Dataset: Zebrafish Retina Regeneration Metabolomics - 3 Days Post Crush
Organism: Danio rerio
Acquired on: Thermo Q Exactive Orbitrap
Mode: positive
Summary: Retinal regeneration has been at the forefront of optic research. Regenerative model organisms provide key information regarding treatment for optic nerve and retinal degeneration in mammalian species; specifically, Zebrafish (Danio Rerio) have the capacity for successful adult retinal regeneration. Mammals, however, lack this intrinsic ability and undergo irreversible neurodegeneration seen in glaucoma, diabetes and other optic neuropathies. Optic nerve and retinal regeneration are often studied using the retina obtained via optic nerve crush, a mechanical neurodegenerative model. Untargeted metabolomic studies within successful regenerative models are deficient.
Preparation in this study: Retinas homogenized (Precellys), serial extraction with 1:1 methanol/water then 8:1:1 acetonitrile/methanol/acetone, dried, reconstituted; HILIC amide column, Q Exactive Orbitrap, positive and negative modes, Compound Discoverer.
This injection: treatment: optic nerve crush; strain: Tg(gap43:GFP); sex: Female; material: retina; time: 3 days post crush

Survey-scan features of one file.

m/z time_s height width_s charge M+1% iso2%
159.113 275 6.1e5 7 - - -
157.097 275 5.9e5 9 - - -
362.986 275 5.6e5 4 - - -
236.150 275 3.6e5 5 - - -
74.024 275 2.4e5 14 - - -
176.961 275 2.3e5 7 - - -
401.964 275 1.9e5 8 - - -
260.955 275 1.8e5 6 - - -
264.020 275 1.8e5 4 - - -
265.196 276 8.2e5 4 - - -
200.988 276 7.3e5 8 - - -
301.004 276 7.0e5 9 - - -
341.997 276 6.1e5 9 - - -
419.974 276 4.8e5 8 - - -
223.027 276 4.1e5 7 - - -
179.067 276 3.7e5 9 - - -
362.758 276 3.1e5 4 - - -
323.987 276 2.6e5 10 - - -
205.104 276 2.5e5 5 - - -
157.134 276 2.3e5 6 - - -
288.949 276 2.0e5 6 - - -
184.073 277 1.7e6 17 1 6 -
210.062 277 1.4e6 10 - - -
485.358 277 1.2e6 5 1 20 -
434.780 277 9.7e5 6 2 46 -
255.091 277 8.9e5 5 - - -
433.781 277 6.6e5 4 - - -
292.150 277 5.0e5 5 - - -
263.139 277 3.5e5 9 - - -
132.077 277 2.8e5 44 - - -
399.257 277 2.3e5 4 3 89 -
206.067 277 2.2e5 22 - - -
153.041 277 2.0e5 7 - - -
138.906 277 1.9e5 5 - - -
115.958 277 1.8e5 7 - - -
288.289 277 1.8e5 41 - - -
162.022 277 1.7e5 6 - - -
137.132 277 1.6e5 46 - - -
333.299 277 1.6e5 41 - - -
227.079 278 3.1e6 4 1 11 -
